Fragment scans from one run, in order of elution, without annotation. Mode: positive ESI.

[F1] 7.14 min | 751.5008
{pk 751.501 100}

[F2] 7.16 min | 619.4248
{pk 125.988 1 | pk 331.945 1 | pk 351.950 1 | pk 393.960 1 | pk 413.968 1 | pk 415.963 1 | pk 455.977 1 | pk 475.982 2 | pk 477.978 3 | pk 539.994 8 | pk 541.000 1 | pk 558.003 2 | pk 617.408 1 | pk 619.425 100}

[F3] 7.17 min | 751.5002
{pk 751.501 100}

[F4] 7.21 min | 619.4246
{pk 393.961 1 | pk 415.960 1 | pk 455.976 1 | pk 475.981 1 | pk 477.977 1 | pk 539.993 4 | pk 558.003 1 | pk 619.424 100}

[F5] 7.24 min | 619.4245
{pk 393.960 1 | pk 475.984 1 | pk 477.977 1 | pk 539.993 4 | pk 558.004 1 | pk 619.424 100}

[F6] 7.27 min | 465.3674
{pk 71.084 14 | pk 83.084 4 | pk 85.099 28 | pk 89.058 100 | pk 90.062 9 | pk 97.101 5 | pk 99.114 5 | pk 109.098 5 | pk 113.128 5 | pk 121.061 5 | pk 121.097 5 | pk 133.082 92 | pk 134.087 8 | pk 149.130 4 | pk 177.107 30 | pk 195.119 7 | pk 233.181 4 | pk 239.142 11 | pk 252.160 9 | pk 274.170 6 | pk 283.169 23 | pk 284.173 4 | pk 407.190 5 | pk 417.203 4 | pk 434.186 4 | pk 451.220 6 | pk 452.196 8 | pk 463.287 7}

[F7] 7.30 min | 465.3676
{pk 71.084 19 | pk 85.100 20 | pk 89.058 100 | pk 90.060 5 | pk 97.100 8 | pk 109.063 6 | pk 111.112 5 | pk 113.128 5 | pk 127.144 4 | pk 133.083 100 | pk 134.084 12 | pk 139.002 4 | pk 151.095 7 | pk 177.107 22 | pk 195.116 5 | pk 233.184 4 | pk 239.147 11 | pk 252.162 9 | pk 283.168 19 | pk 296.185 9 | pk 363.175 4 | pk 433.179 4 | pk 434.189 6 | pk 435.172 5 | pk 451.215 7 | pk 452.194 7 | pk 463.264 6 | pk 463.292 8}

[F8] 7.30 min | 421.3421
{pk 69.069 5 | pk 71.085 25 | pk 85.100 34 | pk 86.102 5 | pk 89.057 100 | pk 90.062 5 | pk 99.117 4 | pk 111.114 4 | pk 117.088 4 | pk 123.039 4 | pk 123.080 4 | pk 127.143 4 | pk 133.082 70 | pk 134.087 9 | pk 151.094 6 | pk 177.108 28 | pk 195.121 5 | pk 230.144 5 | pk 239.143 14 | pk 275.184 5 | pk 379.147 7 | pk 397.160 5 | pk 407.200 7 | pk 415.173 15}

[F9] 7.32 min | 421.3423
{pk 71.084 37 | pk 85.100 29 | pk 89.058 100 | pk 90.061 6 | pk 95.083 9 | pk 97.063 7 | pk 97.098 7 | pk 99.113 11 | pk 107.068 5 | pk 127.143 6 | pk 133.083 84 | pk 134.086 6 | pk 151.090 5 | pk 163.026 5 | pk 177.107 16 | pk 207.049 6 | pk 239.143 22 | pk 253.160 5 | pk 274.173 7 | pk 277.088 6 | pk 379.149 10 | pk 399.153 5 | pk 415.173 10 | pk 419.207 5 | pk 419.261 8}

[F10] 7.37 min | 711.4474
{pk 355.272 1 | pk 365.128 1 | pk 707.474 3 | pk 708.478 20 | pk 709.418 1 | pk 709.480 5 | pk 711.448 100}

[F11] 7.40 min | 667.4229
{pk 355.272 1 | pk 663.451 3 | pk 664.453 27 | pk 665.380 1 | pk 665.455 7 | pk 667.423 100}

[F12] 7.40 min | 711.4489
{pk 89.057 2 | pk 133.082 2 | pk 137.053 1 | pk 355.273 3 | pk 365.129 1 | pk 366.127 1 | pk 385.167 1 | pk 528.320 1 | pk 707.474 4 | pk 708.478 27 | pk 709.371 1 | pk 709.419 1 | pk 709.481 7 | pk 711.448 100}

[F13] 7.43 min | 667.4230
{pk 123.040 1 | pk 133.083 1 | pk 355.274 2 | pk 365.128 1 | pk 663.449 2 | pk 664.453 21 | pk 665.383 1 | pk 665.456 6 | pk 667.424 100}

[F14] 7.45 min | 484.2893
{pk 71.085 2 | pk 85.100 3 | pk 89.058 12 | pk 91.052 2 | pk 121.061 7 | pk 123.040 2 | pk 133.082 14 | pk 165.085 3 | pk 177.107 6 | pk 207.051 2 | pk 233.183 4 | pk 271.147 2 | pk 277.092 2 | pk 277.208 3 | pk 283.170 4 | pk 363.170 5 | pk 407.194 6 | pk 423.240 2 | pk 447.253 3 | pk 451.218 11 | pk 452.226 3 | pk 452.758 4 | pk 465.365 3 | pk 481.213 3 | pk 481.279 22 | pk 481.783 20 | pk 482.285 10 | pk 484.288 100}

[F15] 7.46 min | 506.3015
{pk 87.043 4 | pk 89.058 6 | pk 121.062 5 | pk 123.080 3 | pk 133.083 11 | pk 163.071 4 | pk 165.086 5 | pk 177.106 4 | pk 207.047 3 | pk 233.066 3 | pk 397.162 3 | pk 407.199 6 | pk 415.168 5 | pk 416.174 6 | pk 433.181 4 | pk 434.187 5 | pk 435.186 4 | pk 451.219 6 | pk 452.205 3 | pk 452.225 4 | pk 459.288 5 | pk 485.337 6 | pk 495.244 8 | pk 503.318 20 | pk 503.369 37 | pk 503.793 6 | pk 504.315 20 | pk 506.300 100}

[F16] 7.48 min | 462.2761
{pk 89.057 7 | pk 121.061 22 | pk 123.039 5 | pk 133.084 7 | pk 139.071 4 | pk 155.063 4 | pk 165.085 4 | pk 183.057 4 | pk 189.088 4 | pk 233.185 4 | pk 251.073 5 | pk 319.208 3 | pk 397.162 7 | pk 399.311 4 | pk 407.188 5 | pk 415.172 21 | pk 416.173 3 | pk 430.245 14 | pk 430.747 6 | pk 431.250 4 | pk 433.183 14 | pk 451.219 8 | pk 459.267 48 | pk 459.345 25 | pk 459.769 39 | pk 460.281 20 | pk 460.347 10 | pk 462.274 100}

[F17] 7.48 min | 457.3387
{pk 105.029 1 | pk 121.061 1 | pk 181.079 1 | pk 211.099 1 | pk 233.182 1 | pk 251.077 1 | pk 290.151 1 | pk 401.223 1 | pk 407.192 1 | pk 415.172 1 | pk 430.250 1 | pk 430.749 1 | pk 433.181 1 | pk 451.218 1 | pk 455.325 2 | pk 457.338 100}

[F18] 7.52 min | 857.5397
{pk 277.209 1 | pk 278.210 1 | pk 853.567 1 | pk 854.571 2 | pk 855.575 1 | pk 857.538 100}

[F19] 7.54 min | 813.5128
{pk 277.210 1 | pk 809.536 1 | pk 810.543 2 | pk 811.543 1 | pk 813.513 100}

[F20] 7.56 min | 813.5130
{pk 184.067 1 | pk 233.184 1 | pk 809.537 1 | pk 810.548 2 | pk 813.513 100}

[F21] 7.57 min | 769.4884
{pk 765.512 1 | pk 766.520 3 | pk 767.521 1 | pk 769.489 100}

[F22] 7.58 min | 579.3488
{pk 89.058 2 | pk 109.099 1 | pk 117.088 2 | pk 133.083 4 | pk 147.078 1 | pk 177.108 2 | pk 233.183 3 | pk 255.223 1 | pk 277.211 2 | pk 307.260 2 | pk 337.196 2 | pk 363.168 3 | pk 371.229 2 | pk 397.341 2 | pk 407.192 6 | pk 408.196 2 | pk 451.218 6 | pk 452.223 1 | pk 495.243 7 | pk 519.318 2 | pk 539.268 2 | pk 547.321 2 | pk 576.337 5 | pk 576.402 8 | pk 576.839 6 | pk 577.345 3 | pk 577.405 2 | pk 579.347 100}

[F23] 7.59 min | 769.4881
{pk 766.521 2 | pk 767.518 1 | pk 769.488 100}

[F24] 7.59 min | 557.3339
{pk 89.057 1 | pk 117.087 2 | pk 121.062 4 | pk 123.040 1 | pk 133.082 1 | pk 147.077 1 | pk 165.085 2 | pk 181.079 1 | pk 233.184 3 | pk 234.188 1 | pk 255.114 1 | pk 277.208 2 | pk 307.255 1 | pk 337.202 1 | pk 363.168 4 | pk 407.194 7 | pk 408.199 2 | pk 435.167 2 | pk 451.217 7 | pk 452.225 1 | pk 495.246 4 | pk 496.250 2 | pk 539.269 1 | pk 554.326 8 | pk 554.827 6 | pk 555.333 4 | pk 555.832 1 | pk 557.333 100}

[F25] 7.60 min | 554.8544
{pk 99.045 16 | pk 121.061 57 | pk 123.074 14 | pk 133.082 26 | pk 135.076 19 | pk 163.072 34 | pk 181.078 15 | pk 193.080 15 | pk 223.090 19 | pk 233.184 56 | pk 237.104 15 | pk 255.226 34 | pk 256.230 15 | pk 277.209 71 | pk 278.213 16 | pk 311.137 16 | pk 363.168 38 | pk 364.171 14 | pk 407.192 73 | pk 408.198 22 | pk 435.167 66 | pk 451.218 100 | pk 452.219 16 | pk 495.247 54 | pk 496.248 33 | pk 501.279 16 | pk 525.302 16 | pk 539.261 28}

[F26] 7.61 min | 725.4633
{pk 722.491 3 | pk 723.497 1 | pk 725.464 100}

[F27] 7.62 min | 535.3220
{pk 89.058 1 | pk 121.062 5 | pk 123.037 2 | pk 133.082 1 | pk 137.054 1 | pk 147.077 2 | pk 165.086 2 | pk 199.087 1 | pk 233.184 4 | pk 255.226 4 | pk 271.112 1 | pk 277.211 2 | pk 303.177 1 | pk 363.170 3 | pk 407.195 7 | pk 408.199 1 | pk 451.218 7 | pk 452.220 2 | pk 495.245 3 | pk 496.245 2 | pk 503.795 1 | pk 532.313 7 | pk 532.376 4 | pk 532.814 5 | pk 533.322 3 | pk 533.377 2 | pk 533.813 1 | pk 535.321 100}

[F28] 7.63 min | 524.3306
{pk 89.059 21 | pk 121.061 53 | pk 121.098 8 | pk 123.037 10 | pk 123.077 15 | pk 133.082 38 | pk 147.077 18 | pk 149.092 16 | pk 165.087 18 | pk 175.091 7 | pk 177.108 12 | pk 181.079 16 | pk 195.089 8 | pk 233.185 37 | pk 234.186 11 | pk 259.201 10 | pk 263.117 8 | pk 277.211 25 | pk 363.168 44 | pk 364.170 13 | pk 407.195 94 | pk 408.199 22 | pk 451.217 100 | pk 452.221 20 | pk 495.245 75 | pk 496.255 12 | pk 521.331 57 | pk 522.336 25}

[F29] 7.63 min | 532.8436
{pk 89.057 24 | pk 121.061 70 | pk 123.038 79 | pk 123.077 28 | pk 133.082 52 | pk 137.054 24 | pk 147.075 27 | pk 149.093 17 | pk 163.070 17 | pk 165.085 44 | pk 179.061 19 | pk 181.078 27 | pk 211.087 23 | pk 233.183 82 | pk 253.130 16 | pk 255.224 100 | pk 267.121 18 | pk 267.156 31 | pk 277.209 46 | pk 293.128 17 | pk 303.175 91 | pk 363.170 41 | pk 364.175 17 | pk 407.194 64 | pk 451.220 67 | pk 452.223 32 | pk 495.244 50 | pk 503.796 17}

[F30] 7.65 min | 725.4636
{pk 123.038 1 | pk 133.082 1 | pk 285.168 1 | pk 303.177 1 | pk 722.494 3 | pk 723.494 1 | pk 725.464 100}

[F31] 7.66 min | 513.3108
{pk 121.062 8 | pk 123.038 3 | pk 137.055 2 | pk 147.077 2 | pk 163.068 2 | pk 163.107 2 | pk 165.087 2 | pk 177.106 2 | pk 181.082 2 | pk 193.079 2 | pk 195.090 2 | pk 209.074 2 | pk 233.184 4 | pk 234.187 2 | pk 255.227 18 | pk 256.231 5 | pk 267.114 2 | pk 277.214 2 | pk 363.170 4 | pk 407.193 8 | pk 451.217 8 | pk 452.220 2 | pk 481.278 2 | pk 495.245 5 | pk 510.301 12 | pk 510.802 13 | pk 511.298 3 | pk 513.309 100}

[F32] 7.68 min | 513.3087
{pk 121.063 7 | pk 123.039 5 | pk 137.055 2 | pk 139.070 2 | pk 149.090 2 | pk 171.029 2 | pk 175.026 2 | pk 193.080 2 | pk 197.075 2 | pk 209.071 3 | pk 233.184 3 | pk 237.103 2 | pk 251.117 2 | pk 255.226 13 | pk 256.229 3 | pk 267.113 3 | pk 277.208 3 | pk 363.168 6 | pk 407.195 8 | pk 451.219 7 | pk 452.224 2 | pk 481.778 2 | pk 495.242 5 | pk 496.251 2 | pk 510.301 11 | pk 510.801 6 | pk 511.302 4 | pk 513.308 100}

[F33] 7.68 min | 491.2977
{pk 93.067 2 | pk 113.058 2 | pk 119.082 1 | pk 121.062 10 | pk 122.064 3 | pk 123.077 2 | pk 133.083 3 | pk 147.076 2 | pk 149.090 2 | pk 165.088 3 | pk 233.070 2 | pk 233.184 5 | pk 251.076 2 | pk 255.224 7 | pk 267.111 2 | pk 277.207 2 | pk 363.167 4 | pk 407.197 6 | pk 451.220 6 | pk 452.222 3 | pk 459.267 4 | pk 459.770 3 | pk 488.287 16 | pk 488.349 9 | pk 488.790 13 | pk 489.290 6 | pk 489.349 3 | pk 491.296 100}

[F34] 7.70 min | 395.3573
{pk 81.069 21 | pk 91.053 14 | pk 93.068 12 | pk 95.083 31 | pk 105.067 23 | pk 107.083 20 | pk 109.099 13 | pk 117.067 22 | pk 119.082 18 | pk 121.098 12 | pk 123.113 12 | pk 131.082 33 | pk 133.098 48 | pk 135.114 18 | pk 145.097 84 | pk 146.101 14 | pk 147.114 54 | pk 157.097 26 | pk 159.112 100 | pk 161.129 20 | pk 163.144 13 | pk 173.127 27 | pk 185.127 21 | pk 199.142 18 | pk 213.159 17 | pk 241.191 11 | pk 255.203 17 | pk 395.356 52}

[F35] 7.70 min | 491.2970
{pk 121.063 5 | pk 121.098 2 | pk 123.038 2 | pk 123.077 2 | pk 137.051 2 | pk 139.002 2 | pk 147.077 2 | pk 165.087 4 | pk 193.078 2 | pk 209.071 2 | pk 209.109 2 | pk 233.182 4 | pk 249.101 2 | pk 255.224 3 | pk 256.227 3 | pk 285.167 2 | pk 357.211 2 | pk 363.166 5 | pk 364.173 2 | pk 407.189 6 | pk 451.219 5 | pk 459.267 3 | pk 488.287 18 | pk 488.350 3 | pk 488.789 11 | pk 489.291 9 | pk 489.347 3 | pk 491.296 100}

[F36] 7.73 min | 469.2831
{pk 95.084 6 | pk 109.099 5 | pk 121.060 12 | pk 123.038 8 | pk 123.079 4 | pk 135.078 4 | pk 137.093 3 | pk 139.003 3 | pk 139.070 5 | pk 145.048 3 | pk 193.080 3 | pk 195.095 5 | pk 209.075 14 | pk 223.090 5 | pk 233.186 4 | pk 251.077 4 | pk 255.114 3 | pk 277.209 5 | pk 297.162 4 | pk 307.137 4 | pk 341.191 4 | pk 407.195 8 | pk 437.256 5 | pk 451.221 6 | pk 466.275 42 | pk 466.778 34 | pk 467.280 16 | pk 469.283 100}

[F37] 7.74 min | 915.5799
{pk 233.185 1 | pk 234.187 1 | pk 277.208 1 | pk 278.213 1 | pk 915.579 100}

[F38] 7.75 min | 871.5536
{pk 233.185 1 | pk 277.209 1 | pk 278.212 1 | pk 871.555 100}

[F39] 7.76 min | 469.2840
{pk 97.062 14 | pk 109.059 12 | pk 111.079 12 | pk 113.056 15 | pk 121.064 24 | pk 123.039 21 | pk 123.075 22 | pk 139.006 12 | pk 149.054 16 | pk 165.087 12 | pk 179.064 12 | pk 181.080 20 | pk 188.065 42 | pk 189.124 12 | pk 193.080 12 | pk 207.092 14 | pk 209.074 33 | pk 213.103 11 | pk 225.041 15 | pk 267.112 15 | pk 281.088 13 | pk 339.211 15 | pk 363.163 14 | pk 453.323 20 | pk 466.275 52 | pk 466.776 52 | pk 467.276 21 | pk 469.285 100}

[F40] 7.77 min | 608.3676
{pk 119.083 2 | pk 121.062 3 | pk 123.037 6 | pk 133.083 3 | pk 144.073 3 | pk 163.070 4 | pk 165.086 3 | pk 177.106 4 | pk 195.094 3 | pk 223.088 2 | pk 233.185 4 | pk 277.209 3 | pk 281.241 14 | pk 282.241 5 | pk 283.257 5 | pk 295.109 3 | pk 295.144 2 | pk 337.098 4 | pk 363.165 3 | pk 365.129 5 | pk 407.194 5 | pk 451.221 5 | pk 547.331 2 | pk 605.354 8 | pk 605.433 8 | pk 605.861 5 | pk 606.353 3 | pk 608.368 100}

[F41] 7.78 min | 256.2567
{pk 74.058 4 | pk 81.067 3 | pk 88.074 13 | pk 102.089 12 | pk 116.103 4 | pk 123.078 5 | pk 135.114 2 | pk 139.072 3 | pk 200.192 3 | pk 213.032 3 | pk 256.256 100}

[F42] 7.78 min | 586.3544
{pk 89.057 3 | pk 117.088 1 | pk 121.061 5 | pk 123.037 2 | pk 123.079 2 | pk 133.083 1 | pk 147.076 2 | pk 165.085 2 | pk 177.107 2 | pk 181.116 1 | pk 197.073 1 | pk 209.073 1 | pk 233.184 5 | pk 277.209 4 | pk 283.255 2 | pk 337.094 2 | pk 363.167 4 | pk 407.193 5 | pk 408.192 2 | pk 409.339 2 | pk 451.217 6 | pk 452.222 2 | pk 495.246 4 | pk 496.247 2 | pk 583.346 6 | pk 583.844 5 | pk 584.348 3 | pk 586.354 100}

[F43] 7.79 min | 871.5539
{pk 123.041 1 | pk 133.082 1 | pk 181.079 1 | pk 211.084 1 | pk 233.183 1 | pk 277.206 1 | pk 278.213 1 | pk 868.491 1 | pk 871.552 100}

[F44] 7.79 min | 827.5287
{pk 233.181 1 | pk 277.209 1 | pk 827.528 100}

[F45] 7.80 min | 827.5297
{pk 277.207 1 | pk 278.211 1 | pk 827.529 100}

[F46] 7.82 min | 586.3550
{pk 109.097 5 | pk 113.056 4 | pk 123.038 9 | pk 123.074 4 | pk 137.056 6 | pk 147.077 5 | pk 165.048 4 | pk 177.082 3 | pk 181.077 5 | pk 193.077 4 | pk 195.091 5 | pk 197.072 5 | pk 209.075 11 | pk 233.184 4 | pk 237.105 5 | pk 251.118 5 | pk 277.209 6 | pk 283.256 19 | pk 284.262 4 | pk 295.112 3 | pk 363.165 4 | pk 407.194 5 | pk 451.221 8 | pk 495.242 4 | pk 557.998 4 | pk 583.345 4 | pk 583.846 6 | pk 586.356 100}

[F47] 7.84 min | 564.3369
{pk 121.061 4 | pk 123.036 2 | pk 123.077 3 | pk 133.082 2 | pk 135.077 2 | pk 147.075 2 | pk 163.066 2 | pk 165.085 2 | pk 181.077 2 | pk 197.072 2 | pk 209.070 1 | pk 211.087 1 | pk 233.182 2 | pk 277.208 2 | pk 281.237 3 | pk 282.246 2 | pk 283.254 3 | pk 337.098 2 | pk 363.169 2 | pk 407.191 8 | pk 451.213 8 | pk 452.221 2 | pk 495.240 5 | pk 561.326 9 | pk 561.407 3 | pk 561.832 5 | pk 562.329 2 | pk 564.338 100}

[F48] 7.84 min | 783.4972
{pk 184.069 1 | pk 781.438 1 | pk 783.499 100}

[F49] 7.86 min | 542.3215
{pk 87.043 1 | pk 121.059 6 | pk 123.036 2 | pk 135.075 1 | pk 149.090 1 | pk 195.091 2 | pk 197.069 1 | pk 209.071 1 | pk 223.084 2 | pk 233.181 4 | pk 237.102 2 | pk 267.110 2 | pk 277.203 2 | pk 313.190 2 | pk 331.198 1 | pk 363.161 2 | pk 407.186 8 | pk 408.189 2 | pk 451.212 6 | pk 452.216 2 | pk 495.232 4 | pk 496.241 1 | pk 539.241 3 | pk 539.312 8 | pk 539.815 4 | pk 540.247 3 | pk 540.312 3 | pk 542.320 100}

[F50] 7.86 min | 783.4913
{pk 123.037 1 | pk 184.066 1 | pk 277.205 1 | pk 283.253 2 | pk 307.249 1 | pk 721.413 1 | pk 781.443 1 | pk 783.492 100}

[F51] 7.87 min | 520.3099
{pk 89.057 2 | pk 93.066 1 | pk 121.059 11 | pk 123.037 2 | pk 133.080 3 | pk 135.075 1 | pk 137.126 1 | pk 147.074 2 | pk 155.060 2 | pk 165.084 3 | pk 166.087 1 | pk 181.076 1 | pk 213.098 1 | pk 233.180 4 | pk 277.203 2 | pk 363.167 3 | pk 407.187 7 | pk 408.187 2 | pk 451.210 5 | pk 452.218 2 | pk 495.239 5 | pk 496.241 1 | pk 497.248 1 | pk 517.302 6 | pk 517.371 3 | pk 517.800 8 | pk 518.302 3 | pk 520.308 100}

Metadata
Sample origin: Homo sapiens
Acquired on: maXis
Sample: clinical group: preterm infant; method: C18 RP-UHPLC, positive mode, Bruker maXis; material: infant stool
Data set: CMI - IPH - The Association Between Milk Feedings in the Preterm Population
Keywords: human, preterm infant, breastmilk, fecal, IPH
Accession: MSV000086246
